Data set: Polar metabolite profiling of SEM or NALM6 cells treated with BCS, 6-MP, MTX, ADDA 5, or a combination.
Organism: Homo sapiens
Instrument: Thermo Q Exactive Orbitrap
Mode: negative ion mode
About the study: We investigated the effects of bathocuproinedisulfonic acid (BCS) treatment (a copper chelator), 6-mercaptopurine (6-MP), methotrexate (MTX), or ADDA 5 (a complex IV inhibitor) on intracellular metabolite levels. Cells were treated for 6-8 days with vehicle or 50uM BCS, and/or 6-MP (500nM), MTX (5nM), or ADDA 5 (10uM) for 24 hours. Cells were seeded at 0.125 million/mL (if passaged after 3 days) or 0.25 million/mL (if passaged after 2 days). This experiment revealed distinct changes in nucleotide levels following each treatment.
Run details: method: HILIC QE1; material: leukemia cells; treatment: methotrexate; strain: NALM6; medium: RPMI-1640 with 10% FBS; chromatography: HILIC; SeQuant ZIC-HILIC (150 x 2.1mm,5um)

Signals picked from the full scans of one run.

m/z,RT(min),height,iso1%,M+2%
309.019,2.74,1.2e6,17,-
134.047,2.74,1.1e6,-,-
468.019,2.74,9.9e5,24,-
182.046,2.74,9.6e5,-,-
242.177,2.74,8.8e5,-,-
293.176,2.74,8.6e5,-,-
354.030,2.74,8.3e5,-,-
150.002,2.74,8.1e5,-,-
368.966,2.74,8.1e5,-,-
120.999,2.74,7.9e5,-,-
192.030,2.74,7.6e5,-,-
199.961,2.74,7.5e5,-,-
145.014,2.74,5.5e5,-,-
219.041,2.74,5.4e5,-,-
175.051,2.74,5.4e5,-,-
136.994,2.74,5.2e5,-,-
369.094,2.74,5.2e5,-,-
492.877,2.74,4.7e5,-,-
184.062,2.74,4.7e5,-,-
206.094,2.74,4.6e5,-,-
221.057,2.74,4.6e5,-,-
139.994,2.74,4.5e5,-,-
166.054,2.74,4.5e5,-,-
245.972,2.76,4.9e6,-,-
154.981,2.76,2.3e6,-,-
185.969,2.76,1.8e6,-,-
353.050,2.76,1.2e6,-,-
168.966,2.76,1.1e6,-,-
177.997,2.76,1.1e6,-,-
107.036,2.76,1.0e6,-,-
820.573,2.76,1.0e6,50,-
253.047,2.76,1.0e6,-,-
172.958,2.76,8.8e5,-,-
766.541,2.76,7.0e5,-,-
197.994,2.76,5.8e5,-,-
150.067,2.76,5.4e5,-,-
166.051,2.76,5.2e5,-,-
151.994,2.76,4.8e5,-,-
316.040,2.76,4.7e5,-,-
301.996,2.76,4.4e5,-,-
199.025,2.76,4.4e5,-,-
121.030,2.79,4.2e6,-,-
111.009,2.79,2.7e6,-,-
144.030,2.79,2.1e6,-,-
83.014,2.79,2.0e6,-,-
84.009,2.79,1.1e6,-,-
88.004,2.79,1.1e6,-,-
76.970,2.79,8.5e5,-,-
81.046,2.79,7.4e5,-,-
95.025,2.79,7.1e5,-,-
85.030,2.79,4.6e5,-,-
136.004,2.82,6.9e6,-,-
109.041,2.82,4.7e6,5,-
83.025,2.82,3.6e6,-,-
185.965,2.82,2.5e6,-,-
80.965,2.82,2.3e6,-,-
260.923,2.82,1.7e6,-,-
230.947,2.82,1.4e6,-,-
92.014,2.82,1.4e6,-,-
153.992,2.82,1.2e6,-,-
110.025,2.82,1.2e6,-,-
98.025,2.82,1.1e6,-,-
183.078,2.82,1.1e6,-,-
127.004,2.82,1.1e6,-,-
154.985,2.82,9.4e5,-,-
216.933,2.82,9.0e5,-,-
132.057,2.82,8.8e5,-,-
92.998,2.82,6.4e5,-,-
84.975,2.82,6.2e5,-,-
111.986,2.82,6.2e5,-,-
185.961,2.82,5.9e5,-,-
82.030,2.82,5.2e5,-,-
111.056,2.82,4.7e5,-,-
97.041,2.82,4.3e5,-,-
114.968,2.84,6.8e6,-,-
229.959,2.84,6.5e6,-,-
124.994,2.84,3.5e6,-,-
200.956,2.84,3.0e6,-,-
151.964,2.84,2.7e6,-,-
155.976,2.84,2.2e6,-,-
150.986,2.84,2.1e6,-,-
135.986,2.84,1.8e6,-,-
113.960,2.84,1.7e6,-,-
108.975,2.84,1.5e6,-,-
128.964,2.84,1.2e6,-,-
144.959,2.84,1.1e6,-,-
212.965,2.84,1.1e6,-,-
164.018,2.84,1.1e6,-,-
141.955,2.84,1.0e6,-,-
197.996,2.84,9.7e5,-,-
197.977,2.84,9.6e5,-,-
143.967,2.84,8.2e5,-,-
199.948,2.84,7.7e5,-,-
244.946,2.84,7.6e5,-,-
123.995,2.84,7.4e5,-,-
116.964,2.84,7.0e5,-,-
140.982,2.84,6.2e5,-,-
187.948,2.84,5.9e5,-,-
127.972,2.84,5.8e5,-,-
139.989,2.84,5.8e5,-,-
200.986,2.84,4.5e5,-,-
223.073,2.84,4.4e5,-,-
255.063,2.92,4.2e6,-,-
340.014,2.92,3.5e6,14,-
237.052,2.92,3.2e6,-,-
366.970,2.92,2.8e6,-,-
154.015,2.92,2.8e6,-,-
255.233,2.92,2.4e6,-,-
380.057,2.92,2.3e6,14,-
170.010,2.92,2.2e6,-,-
442.933,2.92,2.1e6,-,-
441.079,2.92,1.7e6,19,-
392.986,2.92,1.7e6,-,-
139.051,2.92,1.6e6,-,-
370.036,2.92,1.5e6,-,-
443.095,2.92,1.5e6,-,-
199.991,2.92,1.5e6,-,-
78.986,2.92,1.3e6,-,-
364.062,2.92,1.2e6,-,-
384.944,2.92,1.2e6,-,-
293.176,2.92,1.1e6,-,-
152.047,2.92,1.1e6,-,-
448.920,2.92,1.0e6,-,-
163.077,2.92,1.0e6,-,-
283.265,2.92,1.0e6,-,-
291.950,2.92,9.7e5,-,-
335.947,2.92,9.1e5,-,-
414.920,2.92,9.1e5,-,-
141.019,2.92,8.4e5,-,-
222.982,2.92,8.3e5,-,-
409.083,2.92,8.2e5,-,-
135.971,2.92,8.0e5,-,-
242.176,2.92,7.7e5,-,-
230.995,2.92,7.2e5,-,-
308.960,2.92,6.9e5,-,-
267.063,2.92,6.7e5,-,-
338.100,2.92,6.1e5,-,-
231.974,2.92,6.0e5,-,-
369.095,2.92,5.7e5,-,-
361.996,2.92,5.6e5,-,-
462.901,2.92,5.6e5,-,-
301.996,2.92,4.9e5,-,-
168.030,2.92,4.9e5,-,-
295.094,2.92,4.6e5,-,-
413.955,2.92,4.5e5,-,-
318.056,2.92,4.3e5,-,-
233.972,2.92,4.3e5,-,-
261.959,2.94,2.5e6,15,26
430.929,2.94,1.3e6,-,-
490.954,2.94,9.4e5,-,-
322.989,2.94,5.5e5,-,-
228.013,2.95,1.4e6,-,-
426.914,2.95,1.3e6,-,-
231.051,2.95,9.1e5,-,-
426.899,2.95,5.3e5,-,-
426.977,2.95,5.3e5,-,-
291.009,2.95,4.3e5,-,-
128.035,3.03,4.0e6,-,-
153.992,3.03,3.7e6,-,-
255.063,3.03,3.7e6,-,-
80.965,3.03,2.2e6,-,-
212.965,3.03,2.0e6,-,-
168.013,3.03,1.5e6,-,-
109.983,3.03,1.3e6,-,-
124.012,3.03,1.2e6,-,-
185.961,3.03,1.1e6,-,-
87.009,3.03,1.1e6,-,-
232.964,3.03,1.0e6,-,-
94.996,3.03,9.8e5,-,-
175.025,3.03,9.5e5,-,-
183.000,3.03,8.1e5,-,-
290.980,3.06,7.2e6,12,-
153.007,3.06,7.0e6,-,-
291.957,3.06,6.5e6,-,-
321.985,3.06,6.3e6,-,-
229.977,3.06,5.8e6,-,-
144.959,3.06,4.0e6,-,-
123.994,3.06,3.5e6,-,-
641.944,3.06,3.2e6,-,-
340.954,3.06,3.1e6,-,-
261.966,3.06,2.9e6,-,-
95.014,3.06,2.8e6,-,-
302.967,3.06,2.5e6,-,-
287.997,3.06,2.4e6,-,-
183.078,3.06,2.3e6,-,-
98.991,3.06,2.1e6,-,-
237.052,3.06,1.6e6,-,-
235.978,3.06,1.5e6,-,-
232.993,3.06,1.4e6,-,-
152.035,3.06,1.4e6,-,-
166.015,3.06,1.1e6,-,-
166.051,3.06,1.1e6,-,-
353.975,3.06,9.9e5,-,-
230.995,3.06,8.9e5,-,-
215.978,3.06,7.4e5,-,-
181.026,3.06,6.2e5,-,-
142.999,3.06,6.0e5,-,-
244.974,3.11,5.2e6,-,-
301.011,3.11,3.5e6,-,-
228.979,3.11,3.2e6,-,-
